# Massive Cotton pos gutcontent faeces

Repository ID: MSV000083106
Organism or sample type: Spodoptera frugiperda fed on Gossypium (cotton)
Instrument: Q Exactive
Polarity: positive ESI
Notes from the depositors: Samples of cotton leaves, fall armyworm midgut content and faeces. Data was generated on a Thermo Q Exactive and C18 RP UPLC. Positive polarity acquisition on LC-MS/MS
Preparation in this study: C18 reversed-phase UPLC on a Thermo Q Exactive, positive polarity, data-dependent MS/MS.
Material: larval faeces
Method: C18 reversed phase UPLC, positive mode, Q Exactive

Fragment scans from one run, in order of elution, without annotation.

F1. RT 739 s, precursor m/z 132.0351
dominant, above 30% of base peak at m/z 89.0025 88.0048.
intermediate, 5-30% at m/z 117.9597 115.9643 112.0182 111.0205 100.0143 98.0078 97.0098 79.9972 78.9995.
minor, below 5% at m/z 118.9674 116.9719 79.0185 67.9344.

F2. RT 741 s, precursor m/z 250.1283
dominant, above 30% of base peak at m/z 226.9542 208.9435 203.9381 185.9275.
intermediate, 5-30% at m/z 218.1078 218.0971 209.1018 203.8814 200.0966 192.0685 191.1109 167.9172 95.0162 92.0257 79.0215 77.0059 61.0110.
minor, below 5% at m/z 221.1402 168.9253 139.0961 97.1014 71.0862.

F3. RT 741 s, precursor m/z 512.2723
dominant, above 30% of base peak at m/z 217.9563 194.9405.
intermediate, 5-30% at m/z 258.9825 235.9669 212.9510 176.9298 166.9458.
minor, below 5% at m/z 415.1969 262.0318 248.0163 234.0008 219.9856 205.9695.

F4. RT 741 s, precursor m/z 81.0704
dominant, above 30% of base peak at m/z 81.0704 79.0548.
intermediate, 5-30% at m/z 53.0393.
minor, below 5% at m/z 66.0470 65.0392.

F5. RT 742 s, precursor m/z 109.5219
dominant, above 30% of base peak at m/z 87.0046 77.9994.
minor, below 5% at m/z 89.0089 86.0069 77.0017 74.9981 72.9377.

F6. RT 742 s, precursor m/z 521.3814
dominant, above 30% of base peak at m/z 521.3801 504.3536 503.3684 485.3586 173.0742.
intermediate, 5-30% at m/z 508.3353 467.3469 458.3462 457.3617 432.3328 414.3216 222.8080 191.0845 184.0735 172.9932 156.9984 120.0477 72.0449.
minor, below 5% at m/z 472.1134 419.8362 154.9828 127.9062 53.9732 51.9141.

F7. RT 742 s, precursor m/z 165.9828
dominant, above 30% of base peak at m/z 142.9669 102.0224.
intermediate, 5-30% at m/z 165.9827 121.9868 120.0326 115.9643 84.0119.
minor, below 5% at m/z 143.0485 134.1088 130.9924 125.0379 124.9564 83.9302.

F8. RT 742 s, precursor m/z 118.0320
dominant, above 30% of base peak at m/z 95.0164 77.0059.
intermediate, 5-30% at m/z 118.0321 112.9670 76.9337 59.0737 58.0659.
minor, below 5% at m/z 105.9761 97.9919.

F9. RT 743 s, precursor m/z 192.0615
dominant, above 30% of base peak at m/z 128.0194 110.0090.
intermediate, 5-30% at m/z 151.0353 150.0218 146.0298 123.9646 100.0247 96.9956 82.0142 72.0450.
minor, below 5% at m/z 169.0341 168.9978 118.9842 86.9931 78.9852 68.9828.

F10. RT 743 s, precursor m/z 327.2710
dominant, above 30% of base peak at m/z 327.2712 95.0164 77.0059.
intermediate, 5-30% at m/z 309.2606 118.0321.
minor, below 5% at m/z 281.2288 249.2575 147.0838 131.0526 117.0369 109.1015 109.0320 97.1017 97.0131 95.0859 83.0861 81.0704 69.0705.

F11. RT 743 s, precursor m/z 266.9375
dominant, above 30% of base peak at m/z 203.1389 194.1337.
intermediate, 5-30% at m/z 226.1548 220.9060 212.1442 202.8954 185.1283.
minor, below 5% at m/z 180.1178 116.9682.

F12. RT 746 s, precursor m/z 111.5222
dominant, above 30% of base peak at m/z 89.0025 88.0048.
intermediate, 5-30% at m/z 98.0077 97.0101 79.9973 78.9996.

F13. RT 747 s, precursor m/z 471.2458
dominant, above 30% of base peak at m/z 217.9567 212.9509 194.9406.
intermediate, 5-30% at m/z 453.1721 415.1971 317.1786 276.0474 262.0315 251.9966 248.0157 235.9669 234.0005 227.9386 219.9850 209.9276 205.9690 194.0472 176.9301 166.9457.
minor, below 5% at m/z 380.2470 283.7513 275.7522 258.9824 224.0406 221.7866 199.0708 183.9117 149.1254 104.0454 97.0525.

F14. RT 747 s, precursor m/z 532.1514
dominant, above 30% of base peak at m/z 491.1254.
intermediate, 5-30% at m/z 532.1536 411.1688 298.9742.
minor, below 5% at m/z 509.1355 365.0937 351.1476 347.0835 316.9844 309.1374 291.1263 280.9634 267.1270 256.9640 237.0288 219.0178 201.0069 158.9969.

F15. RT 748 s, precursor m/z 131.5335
dominant, above 30% of base peak at m/z 88.0048.
intermediate, 5-30% at m/z 115.9643 97.0100 78.9995.
minor, below 5% at m/z 111.0203 68.9990.

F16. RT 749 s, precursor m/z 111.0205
dominant, above 30% of base peak at m/z 88.0047 78.9995.
minor, below 5% at m/z 97.0099 56.9655.

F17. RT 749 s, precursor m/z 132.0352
dominant, above 30% of base peak at m/z 89.0025 88.0048.
intermediate, 5-30% at m/z 117.9598 115.9644 98.0077 97.0101 79.9972 78.9995.
minor, below 5% at m/z 116.9723 112.0184 112.0031 111.0205 104.1281 100.0142 91.0090 79.9617 69.9944.

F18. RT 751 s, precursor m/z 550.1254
dominant, above 30% of base peak at m/z 509.0987 429.1415 309.0992.
intermediate, 5-30% at m/z 527.1101 491.1263 470.9207 369.1208 327.1096 294.1790 283.0837 267.0890 263.0501 251.0939 97.0522.

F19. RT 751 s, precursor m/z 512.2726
dominant, above 30% of base peak at m/z 217.9566 212.9510 194.9407.
intermediate, 5-30% at m/z 258.9835 235.9668 219.9846 176.9306 166.9457.
minor, below 5% at m/z 433.2059 415.1954 262.0324 258.9970 248.0163 234.0005 205.9693 184.9561.

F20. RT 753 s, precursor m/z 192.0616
dominant, above 30% of base peak at m/z 128.0195.
intermediate, 5-30% at m/z 151.0353 146.0299 123.9646 118.9842 110.0091 100.0247 96.9956 82.0144 72.0450.
minor, below 5% at m/z 169.0344 150.0219 78.9853 68.9827.

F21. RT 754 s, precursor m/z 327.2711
dominant, above 30% of base peak at m/z 327.2713 98.9846 95.0164 77.0060.
intermediate, 5-30% at m/z 309.2606 174.9921 118.0322 83.0860.
minor, below 5% at m/z 251.0001 249.2578 173.0994 147.0836 111.1173 97.1016 97.0134 95.0859 81.0704 79.0026 69.0705 67.0548.

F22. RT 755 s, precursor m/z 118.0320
dominant, above 30% of base peak at m/z 95.0164 77.0059.
intermediate, 5-30% at m/z 118.0321 112.9669 76.9334 59.0736 58.0658.
minor, below 5% at m/z 94.9440 67.0041.

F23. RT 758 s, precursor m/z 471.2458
dominant, above 30% of base peak at m/z 217.9566 212.9511 194.9406.
intermediate, 5-30% at m/z 453.1704 433.2073 415.1966 317.1800 271.0442 262.0311 248.0162 235.9670 234.0008 227.9380 219.9847 209.9271 205.9693 176.9303 166.9459.
minor, below 5% at m/z 394.1299 344.7747 321.8836 258.9848 195.8233 167.1156 151.8104 145.1727 73.9231 59.0862 50.0753.

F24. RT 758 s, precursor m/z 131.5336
dominant, above 30% of base peak at m/z 88.0047.
intermediate, 5-30% at m/z 115.9643 111.0206 100.0142 97.0099 78.9995.
minor, below 5% at m/z 103.0556 102.0161 79.8904 79.0184 53.9603.

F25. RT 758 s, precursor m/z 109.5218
dominant, above 30% of base peak at m/z 87.0046 77.9994.
minor, below 5% at m/z 86.0069 77.0017 74.9982 72.9378 68.9941.

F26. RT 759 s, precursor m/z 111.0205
dominant, above 30% of base peak at m/z 88.0048 78.9995.
intermediate, 5-30% at m/z 97.0101.
minor, below 5% at m/z 87.0046 77.9994 56.9654.

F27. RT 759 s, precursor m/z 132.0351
dominant, above 30% of base peak at m/z 89.0025 88.0048.
intermediate, 5-30% at m/z 117.9598 115.9644 112.0182 111.0205 100.0144 98.0077 97.0100 79.9972 78.9994.
minor, below 5% at m/z 118.9673 116.9721 79.0185.

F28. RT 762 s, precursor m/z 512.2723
dominant, above 30% of base peak at m/z 217.9566 212.9512 194.9406.
intermediate, 5-30% at m/z 415.1957 258.9835 235.9672 166.9458.
minor, below 5% at m/z 276.0486 262.0305 248.0150 234.0000 219.9849 205.9691 176.9307.

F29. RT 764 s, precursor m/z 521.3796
dominant, above 30% of base peak at m/z 521.3798 504.3528 503.3693 485.3589 191.0847 173.0741.
intermediate, 5-30% at m/z 458.3472 432.3325 414.3221 215.9229 172.9933 156.9980 72.0449.
minor, below 5% at m/z 467.3463 457.3635 451.5468 446.4367 211.8707 191.2262 146.0632 120.0477 64.9255.

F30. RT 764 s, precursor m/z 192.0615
dominant, above 30% of base peak at m/z 128.0195 110.0090.
intermediate, 5-30% at m/z 151.0353 146.0299 123.9647 100.0247 96.9957 82.0144.
minor, below 5% at m/z 169.0346 168.9983 150.0218 136.1202 118.9842 86.9932 78.9851 72.0450 68.9828 66.0197.

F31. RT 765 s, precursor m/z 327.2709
dominant, above 30% of base peak at m/z 327.2712 95.0164 77.0059.
intermediate, 5-30% at m/z 309.2610 118.0321.
minor, below 5% at m/z 147.0836 109.1016 109.0321 97.1015 95.0860 83.0860 81.0704 71.0860 69.0704 67.0549.

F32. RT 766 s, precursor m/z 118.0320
dominant, above 30% of base peak at m/z 95.0164 77.0059.
intermediate, 5-30% at m/z 118.0321 112.9671 76.9335 58.0658.
minor, below 5% at m/z 106.0255 59.0736 57.9743.

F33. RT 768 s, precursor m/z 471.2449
dominant, above 30% of base peak at m/z 217.9567 212.9512 194.9407.
intermediate, 5-30% at m/z 453.1693 415.1958 402.2285 317.1780 248.0157 235.9670 233.9999 227.9373 219.9846 209.9273 205.9690 187.8781 176.9305 166.9454.
minor, below 5% at m/z 285.0566 176.1609 159.0803.

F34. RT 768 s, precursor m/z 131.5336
dominant, above 30% of base peak at m/z 88.0048.
intermediate, 5-30% at m/z 115.9644 97.0100 78.9996.
minor, below 5% at m/z 111.0208 100.0141 69.0453.

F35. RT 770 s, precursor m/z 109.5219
dominant, above 30% of base peak at m/z 87.0046 77.9994.
minor, below 5% at m/z 96.0097 89.0089 86.0069 77.0017 74.9982 72.9378 68.9941.

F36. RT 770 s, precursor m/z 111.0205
dominant, above 30% of base peak at m/z 88.0047 78.9995.
intermediate, 5-30% at m/z 97.0099.
minor, below 5% at m/z 87.0045 83.0482.

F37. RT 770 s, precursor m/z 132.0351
dominant, above 30% of base peak at m/z 89.0024 88.0047.
intermediate, 5-30% at m/z 117.9596 115.9643 112.0182 111.0203 98.0075 97.0098 79.9972 78.9996.
minor, below 5% at m/z 116.9721 100.0144 91.0090 79.0182.

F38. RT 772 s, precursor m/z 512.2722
dominant, above 30% of base peak at m/z 217.9565 212.9510 194.9407.
intermediate, 5-30% at m/z 258.9829 235.9671 166.9456.
minor, below 5% at m/z 415.1951 277.7612 234.0004 227.9367 219.9848 205.9691 176.9302.

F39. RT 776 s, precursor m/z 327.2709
dominant, above 30% of base peak at m/z 327.2717 95.0164 77.0059.
intermediate, 5-30% at m/z 309.2609 118.0322 97.1017.
minor, below 5% at m/z 173.0995 147.0837 145.0680 129.0550 111.0443 109.1016 109.0319 101.0601 97.0133 95.0859 83.0861 81.0705 69.0706.

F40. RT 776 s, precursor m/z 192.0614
dominant, above 30% of base peak at m/z 128.0195.
intermediate, 5-30% at m/z 151.0353 146.0300 123.9645 110.0091 100.0248 96.9956 82.0143 72.0450.
minor, below 5% at m/z 169.0347 151.0241 150.0216 146.9804 136.1203 118.9844 105.0037 86.9933 78.9852 68.9828.
